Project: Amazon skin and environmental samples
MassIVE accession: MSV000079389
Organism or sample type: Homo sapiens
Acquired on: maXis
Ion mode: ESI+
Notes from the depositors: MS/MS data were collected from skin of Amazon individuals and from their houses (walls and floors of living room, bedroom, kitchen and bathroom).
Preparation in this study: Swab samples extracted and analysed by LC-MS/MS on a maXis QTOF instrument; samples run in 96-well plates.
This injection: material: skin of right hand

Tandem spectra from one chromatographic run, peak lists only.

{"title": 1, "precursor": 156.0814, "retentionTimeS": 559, "masses": [156.0820,139.0714,137.1090], "heights": [100,11,14]}

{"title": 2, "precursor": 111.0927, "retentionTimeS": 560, "masses": [111.0926,101.0121,97.0066], "heights": [100,13,24]}

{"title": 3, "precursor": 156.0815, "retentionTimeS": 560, "masses": [156.0802,137.1137,127.0602], "heights": [100,12,7]}

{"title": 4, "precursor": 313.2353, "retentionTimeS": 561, "masses": [313.2332,311.3170,311.2543,311.1883,298.1289,295.2388,270.1918,268.0882,267.2458,266.8592,255.0865,254.1000,234.1259,213.1109,200.8679,194.0796,184.8894,172.0860,158.9675,151.1041,87.0458,80.9486], "heights": [100,15,14,13,12,15,12,17,17,13,15,26,21,11,13,11,11,11,13,12,14,15]}

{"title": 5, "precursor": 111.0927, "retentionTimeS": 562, "masses": [111.0932,107.0253,98.0079,88.0074], "heights": [100,10,15,18]}

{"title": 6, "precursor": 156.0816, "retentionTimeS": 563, "masses": [156.0813,139.1255,138.0934,99.0835,97.0778], "heights": [100,13,3,14,12]}

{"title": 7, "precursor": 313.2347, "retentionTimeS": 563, "masses": [313.2376,311.3091,311.2528,311.1402,290.0765,277.2237,271.1643,269.1963,268.3033,258.1662,255.1057,254.1079,247.1044,239.9321,219.2108,183.0978,175.1245,172.0991,147.0556,142.1645,127.1119,115.9638], "heights": [100,16,14,12,12,11,12,14,11,23,17,13,13,10,10,17,14,12,19,20,20,11]}

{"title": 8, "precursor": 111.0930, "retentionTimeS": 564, "masses": [111.0917,101.0882,94.0399,89.0005,88.0056], "heights": [100,4,4,9,11]}

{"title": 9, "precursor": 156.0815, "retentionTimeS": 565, "masses": [156.0809,114.1278,99.0814], "heights": [100,12,12]}

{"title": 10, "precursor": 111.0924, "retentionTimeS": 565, "masses": [111.0926,93.0439], "heights": [100,11]}

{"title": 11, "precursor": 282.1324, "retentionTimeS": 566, "masses": [282.1296,280.1839,264.2352,263.1570,263.1280,247.2417,244.8375,240.9739,239.1196,213.0151,200.1754,200.1290,187.1171,186.1116,184.1186,182.0984,151.0357,149.0268,139.1137,133.0818,124.0908,101.0628], "heights": [53,23,33,21,24,25,27,22,24,21,25,35,50,100,22,21,39,27,20,23,28,30]}

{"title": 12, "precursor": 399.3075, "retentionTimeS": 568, "masses": [399.3074,397.3015,379.3148,350.1866,341.1278,340.2068,325.2565,315.1657,298.0568,283.1968,277.1308,264.9822,254.0965,225.1608,224.1388,216.9208,214.0260,191.9061,180.1479,172.0990,167.0998,166.0837], "heights": [100,8,14,10,9,12,10,9,8,8,11,9,11,8,11,8,9,8,8,10,8,9]}

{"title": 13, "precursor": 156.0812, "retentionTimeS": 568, "masses": [156.0804,127.0917,110.0719,97.0733], "heights": [100,10,12,13]}

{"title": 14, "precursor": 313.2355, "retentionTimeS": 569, "masses": [313.2340,311.3012,311.2592,311.1855,298.1289,297.2097,285.2077,274.1702,257.2756,254.0957,253.1407,246.1613,229.0254,215.0772,211.1708,200.0910,197.1017,173.1333,161.0951,149.1336,144.0073,133.0841], "heights": [100,23,33,20,18,26,22,17,20,30,18,22,24,20,22,23,18,21,18,25,21,18]}

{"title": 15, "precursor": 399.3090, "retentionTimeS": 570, "masses": [399.3073,397.3767,397.2499,341.1794,304.8393,303.1340,283.2739,276.1787,255.0009,254.1086,254.0831,230.8674,217.0967,205.0881,191.0094,176.9841,172.1007,171.0263,150.1210,87.0477,82.0722,80.9451], "heights": [100,11,11,12,17,12,12,16,15,25,12,12,14,13,11,12,31,18,15,17,15,11]}

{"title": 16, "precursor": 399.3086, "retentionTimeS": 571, "masses": [399.3083,397.4679,397.2989,380.3172,365.2144,339.2104,328.2250,299.1494,282.8325,271.0816,262.0714,254.0977,241.0450,216.0844,215.0395,210.8851,195.1419,190.9051,169.0613,167.1436,167.0857,108.0044], "heights": [100,8,12,6,7,6,6,8,8,6,7,23,7,9,9,7,8,6,7,7,11,9]}

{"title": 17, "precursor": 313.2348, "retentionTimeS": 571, "masses": [313.2367,311.2559,311.1682,271.1569,268.8474,266.1195,254.1075,253.1060,248.2400,243.9395,230.1401,227.9527,215.1211,214.1163,206.9800,174.0659,170.0813,156.0163,127.0783,112.0750,85.1056,80.9469], "heights": [100,21,12,15,10,12,10,12,18,12,10,14,13,13,15,13,12,17,22,11,14,11]}

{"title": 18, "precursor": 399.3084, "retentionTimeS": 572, "masses": [399.3102,397.3268,396.3031,356.9562,330.0496,329.2122,322.1232,315.1643,287.9942,277.1539,275.2376,268.1565,267.0605,255.0959,254.0994,226.9601,217.0584,199.0798,190.9103,180.9519,172.0964,118.9794], "heights": [100,9,11,8,9,7,9,11,8,7,7,7,8,11,6,9,11,8,11,11,8,13]}

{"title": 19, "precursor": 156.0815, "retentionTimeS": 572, "masses": [156.0806,111.0502,98.0984], "heights": [100,6,18]}

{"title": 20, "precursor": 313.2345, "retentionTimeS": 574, "masses": [313.2349,311.3779,311.2586,295.1393,256.1254,254.1027,254.0774,245.1140,232.1192,228.0933,226.9418,225.1485,216.8356,211.0983,189.1125,175.9934,164.0733,158.0812,149.0193,107.9691,83.0837,80.9449], "heights": [100,27,33,26,30,29,33,24,24,28,32,23,43,33,22,32,33,26,28,30,27,30]}

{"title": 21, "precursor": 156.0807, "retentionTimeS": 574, "masses": [156.0813,114.0936,98.0923,93.0763], "heights": [100,14,16,16]}

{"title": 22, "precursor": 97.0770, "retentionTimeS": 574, "masses": [97.0776,92.3852], "heights": [100,22]}

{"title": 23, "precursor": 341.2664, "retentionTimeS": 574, "masses": [341.2662,339.3348,339.2828,297.8882,297.1817,286.1010,282.1268,281.1693,280.1402,274.1566,273.0287,264.1378,226.1609,217.0757,216.9292,206.0367,204.0441,173.0938,152.1319,147.0938,130.0897,125.0802], "heights": [100,23,25,23,26,26,20,25,23,35,20,23,34,19,29,35,28,24,29,25,40,20]}

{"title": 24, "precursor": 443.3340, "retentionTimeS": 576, "masses": [443.3344,441.3567,441.1883,425.4652,405.3572,359.1805,346.2057,243.0393,238.9901,234.1894,233.0833,229.1544,223.1187,218.1549,213.1453,212.0844,208.0792,202.1017,192.0793,177.1663,171.1091,150.0549], "heights": [100,15,20,12,12,13,11,11,11,11,12,12,12,10,12,11,10,20,11,17,13,11]}

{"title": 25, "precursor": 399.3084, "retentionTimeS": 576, "masses": [399.3065,397.3015,397.2259,383.2769,344.1637,329.2484,321.8629,285.2580,268.8667,266.0706,263.0989,254.1001,243.0707,194.0768,191.0148,185.1126,172.0977,164.0786,144.0693,133.0841,101.0761,82.9462], "heights": [100,14,20,8,18,15,9,11,9,12,10,13,12,10,12,12,10,11,8,11,10,9]}

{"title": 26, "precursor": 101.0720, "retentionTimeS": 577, "masses": [101.1083,101.0725,100.1409,100.0753], "heights": [93,100,6,40]}

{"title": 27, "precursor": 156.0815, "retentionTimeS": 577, "masses": [156.0809,114.1023,114.0301,113.1085,110.0719,95.0644], "heights": [100,18,9,10,15,15]}

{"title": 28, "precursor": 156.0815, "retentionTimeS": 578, "masses": [156.0811,129.0717,124.0776,99.0676,97.0792], "heights": [100,11,10,6,10]}

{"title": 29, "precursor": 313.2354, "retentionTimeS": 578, "masses": [313.2359,311.3296,295.0854,286.2093,282.1241,275.1720,272.1267,261.1551,257.1483,255.0549,254.1059,253.1092,244.8470,243.9519,235.2163,226.9484,214.1047,196.1123,194.0825,173.0968,148.9614], "heights": [100,14,12,11,16,12,11,12,11,5,14,15,8,17,9,8,16,17,18,15,13]}

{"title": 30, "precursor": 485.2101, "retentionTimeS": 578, "masses": [482.5161,471.2462,447.3509,443.1309,283.0565,267.1616,254.0999,251.0923,246.1210,236.0433,226.9514,225.1073,216.9356,214.9958,201.1217,194.0797,187.1143,186.1149,181.1260,172.0976,125.0983,120.9945], "heights": [17,17,19,16,16,17,100,19,16,18,19,18,22,17,17,18,16,22,16,64,21,18]}

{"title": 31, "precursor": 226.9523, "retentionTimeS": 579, "masses": [226.9543,213.1051,208.8230,199.1052,188.0809,188.0045,186.0986,168.1036,163.9718,163.1556,159.9718,158.9640,158.9250,145.9594,143.9597,143.0785,136.0985,135.0845,90.9770], "heights": [14,21,15,33,25,18,27,17,32,27,27,100,22,20,27,27,28,26,62]}

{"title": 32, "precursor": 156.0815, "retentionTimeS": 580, "masses": [156.0809,115.0855,95.0625], "heights": [100,8,13]}

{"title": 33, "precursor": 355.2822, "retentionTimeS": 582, "masses": [355.2841,353.1690,338.3348,312.3051,300.0610,298.1013,288.9565,276.9090,272.1526,270.0872,218.9170,218.1581,216.9237,200.8565,196.8645,189.0225,181.1097,177.0739,171.0261,162.9930,99.0636,90.9768], "heights": [100,7,7,10,7,8,7,8,8,6,8,9,10,7,7,9,12,6,11,8,8,7]}

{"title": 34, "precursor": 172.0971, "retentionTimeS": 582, "masses": [172.1006,132.0814,87.0450,85.0780], "heights": [100,23,23,23]}

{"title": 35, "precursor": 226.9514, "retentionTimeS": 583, "masses": [226.9541,213.1050,212.0413,211.0755,210.1205,170.1252,158.9629,145.9533,127.1163,91.9864,91.0697,90.9783], "heights": [19,15,19,18,16,13,40,9,10,19,4,100]}

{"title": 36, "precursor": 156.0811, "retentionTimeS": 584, "masses": [156.0826,141.0855,139.0691,113.1064], "heights": [100,14,10,12]}

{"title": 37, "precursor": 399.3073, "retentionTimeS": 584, "masses": [399.3080,360.1560,351.3855,351.2141,332.1912,331.1883,324.8013,315.1926,299.1698,283.1733,267.0494,254.0991,239.0550,225.1071,211.1419,207.9906,177.1242,173.0940,172.0968,167.0767,152.0856,148.9928], "heights": [100,7,6,7,6,6,7,6,6,5,9,21,5,7,5,9,6,7,15,7,6,10]}

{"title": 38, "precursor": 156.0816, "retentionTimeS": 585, "masses": [156.0806,129.0714,112.0769,111.0899,110.0989,97.0771,96.9204], "heights": [100,8,10,13,13,9,9]}

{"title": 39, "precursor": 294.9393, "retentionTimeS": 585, "masses": [293.2027,293.1665,274.9901,259.1889,255.1370,254.2803,254.1394,254.1041,250.1539,239.1255,227.1516,226.9547,209.1216,199.1217,198.1047,192.0656,172.0947,167.0468,158.9609,119.0885,114.0661,90.9763], "heights": [19,22,18,16,16,23,19,25,23,33,15,100,26,21,17,14,19,18,24,20,25,75]}

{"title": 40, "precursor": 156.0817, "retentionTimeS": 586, "masses": [156.0824,115.9614,113.1169,97.0281,95.0604,87.0457], "heights": [100,7,14,12,5,12]}

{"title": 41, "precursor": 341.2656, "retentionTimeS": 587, "masses": [341.2632,339.7592,339.3380,323.2300,302.1478,301.2051,301.1396,299.1602,295.9768,281.1328,280.1204,239.2362,229.1304,217.1022,206.0483,177.0209,175.1111,167.0431,156.0930,154.0876,143.1092,111.0648], "heights": [100,8,16,22,18,27,21,24,23,30,35,16,20,23,11,21,21,21,29,38,18,13]}

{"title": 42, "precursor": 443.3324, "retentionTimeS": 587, "masses": [443.3341,383.3387,374.2464,359.3864,329.0425,327.2203,316.9348,301.1465,299.0457,281.0461,276.9187,263.0922,252.8874,240.1441,240.0794,229.0974,216.9294,211.1533,207.2142,207.1140,204.0101,172.0962], "heights": [100,10,8,11,10,9,12,10,9,9,9,9,11,9,8,9,16,11,12,9,9,12]}

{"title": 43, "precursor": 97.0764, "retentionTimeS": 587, "masses": [97.0752,78.8094], "heights": [100,26]}

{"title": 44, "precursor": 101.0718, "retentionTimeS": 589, "masses": [101.0724], "heights": [100]}

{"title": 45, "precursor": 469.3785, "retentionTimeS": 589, "masses": [469.3758,467.5378,467.4063,466.5349,451.3333,373.2287,307.1032,288.1903,287.1796,284.9092,267.1519,254.0989,243.2882,226.9574,214.1367,200.9498,172.0966,169.1260,162.9983,135.0015,105.0764,104.0092], "heights": [90,100,33,70,16,18,19,16,18,19,15,49,17,16,16,15,28,30,17,17,21,19]}

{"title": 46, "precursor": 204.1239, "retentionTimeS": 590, "masses": [204.1252,186.1122,181.9698,177.1165,174.1053,163.1075,162.9679,162.1011,160.1102,158.0766,146.0736,145.0758,144.1053,142.1218,135.9873,135.0800,132.9627,131.0919,124.0887,119.9777,110.0866,101.0607], "heights": [100,12,13,25,16,21,15,16,20,19,11,15,16,21,17,16,14,12,17,17,17,22]}

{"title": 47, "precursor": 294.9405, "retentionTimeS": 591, "masses": [293.1541,279.1270,276.1391,275.1688,254.0939,250.1576,236.1197,235.1219,227.9558,226.9509,211.1017,208.8950,193.1033,191.1442,178.0967,172.0914,162.1087,161.1104,158.9684,153.1221,91.9827,90.9758], "heights": [24,15,20,11,15,18,19,20,26,100,8,15,28,11,22,38,25,25,27,16,24,65]}

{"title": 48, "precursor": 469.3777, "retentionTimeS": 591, "masses": [469.3768,467.5358,467.3982,467.3613,466.5358,401.0391,336.9260,333.0545,298.9707,287.1803,268.1275,254.1446,250.1670,243.2910,228.0939,223.0955,200.9518,172.0956,158.9627,150.1381,104.9716,89.0568], "heights": [98,76,22,14,100,13,15,12,14,16,14,17,12,21,16,13,13,15,12,17,28,12]}

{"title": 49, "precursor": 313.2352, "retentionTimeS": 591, "masses": [313.2348,311.2560,271.1668,267.1714,255.0994,254.0991,244.1010,242.1544,230.1432,227.1371,226.9514,198.9651,189.1704,184.0972,182.0905,179.1223,172.0966,135.0777,122.0948,107.9549,106.0712,82.9499], "heights": [100,20,23,19,23,21,22,25,24,20,21,18,23,29,21,26,18,20,23,23,21,23]}

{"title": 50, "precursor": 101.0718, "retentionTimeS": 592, "masses": [101.1201,101.1018,101.0723,100.0972,100.0832], "heights": [31,25,100,21,14]}

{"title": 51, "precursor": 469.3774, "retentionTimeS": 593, "masses": [469.3761,467.5385,467.4772,467.4173,466.5349,423.3157,414.8062,384.2777,369.3631,323.1374,301.0295,292.1657,287.1755,270.3223,266.0966,254.0984,240.1043,226.0745,216.1105,172.1055,82.9443,80.9486], "heights": [70,100,14,17,73,14,15,15,13,21,14,17,14,15,14,46,14,14,13,24,14,20]}

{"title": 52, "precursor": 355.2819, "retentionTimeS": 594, "masses": [355.2826,353.1728,353.1467,336.2867,313.1806,309.2911,289.1526,289.1290,270.1787,226.9495,224.1030,218.9177,216.9208,212.1050,211.1130,209.1592,195.0862,184.9774,158.9650,129.1009,126.1231,124.0885], "heights": [100,9,9,10,9,10,8,11,19,12,9,14,8,9,10,9,9,14,16,11,10,13]}

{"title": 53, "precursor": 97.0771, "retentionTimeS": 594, "masses": [97.1810,97.1026,97.0768], "heights": [6,23,100]}

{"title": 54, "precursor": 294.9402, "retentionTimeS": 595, "masses": [293.2136,293.1558,293.1013,283.0332,279.1337,256.1197,251.1144,237.0769,236.1381,236.1167,234.1231,227.9527,226.9553,226.0957,226.0688,225.1163,200.1306,192.1389,184.9830,158.9645,158.0567,90.9796], "heights": [10,13,13,10,10,13,10,13,16,14,15,16,100,11,14,11,19,13,11,65,11,65]}

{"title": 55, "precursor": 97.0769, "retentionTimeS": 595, "masses": [97.4125,97.1890,97.0772], "heights": [4,5,100]}

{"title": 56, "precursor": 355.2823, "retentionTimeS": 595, "masses": [355.2812,353.3539,353.2186,353.1583,336.2076,296.1827,272.1891,254.1510,254.1034,230.1402,226.9552,220.9923,219.0991,218.9170,218.1007,213.1314,199.0970,163.1355,158.9677,125.0850,111.0860,82.9448], "heights": [100,33,12,16,14,14,12,15,14,19,12,15,13,14,25,16,11,12,20,19,14,18]}

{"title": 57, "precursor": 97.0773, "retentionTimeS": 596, "masses": [97.1576,97.1341,97.0772,96.0657], "heights": [4,3,100,14]}

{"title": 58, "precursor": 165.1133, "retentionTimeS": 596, "masses": [165.1153,149.1070,148.0888,146.9495,139.0998,136.0847,126.9551,125.0833,124.0884,123.0897,110.0721,107.1097,107.0617,92.0514,87.0608,87.0475,86.0620], "heights": [100,10,70,11,11,10,4,16,33,12,9,4,41,11,2,15,14]}

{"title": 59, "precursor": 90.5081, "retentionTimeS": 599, "masses": [89.0043,88.0651,88.0251,88.0049,87.9774,87.0061,84.9957,79.9945,79.0584,79.0192,78.9995], "heights": [33,5,74,54,7,14,7,8,8,100,35]}

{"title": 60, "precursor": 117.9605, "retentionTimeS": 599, "masses": [117.9586,114.9574,107.0210,106.9984,104.9376,100.0235,97.9920,86.9475], "heights": [100,25,30,13,27,30,20,31]}

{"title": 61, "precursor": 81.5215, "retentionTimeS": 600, "masses": [79.5240,79.0796,79.0187,78.8553,75.0159], "heights": [10,3,100,6,11]}

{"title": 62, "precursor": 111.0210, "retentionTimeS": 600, "masses": [111.0222,109.0200,106.0177,101.0105,100.9596,100.0130,99.0131,98.0079,97.0303,97.0083,96.0094,93.0016,92.0074,91.0287,91.0066,90.9919,90.0076,89.0013,88.0244,88.0038,87.0056,79.9962], "heights": [18,18,12,10,10,57,100,15,18,31,20,11,10,10,11,10,16,20,33,26,86,9]}

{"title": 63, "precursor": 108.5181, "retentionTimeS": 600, "masses": [107.0149,104.8868,101.0900,99.1042,98.1338,98.0140,97.0281,96.0067,95.0100,89.0098,87.0661,87.0052,86.0249,86.0066], "heights": [9,8,6,11,13,79,34,26,25,26,7,100,26,26]}
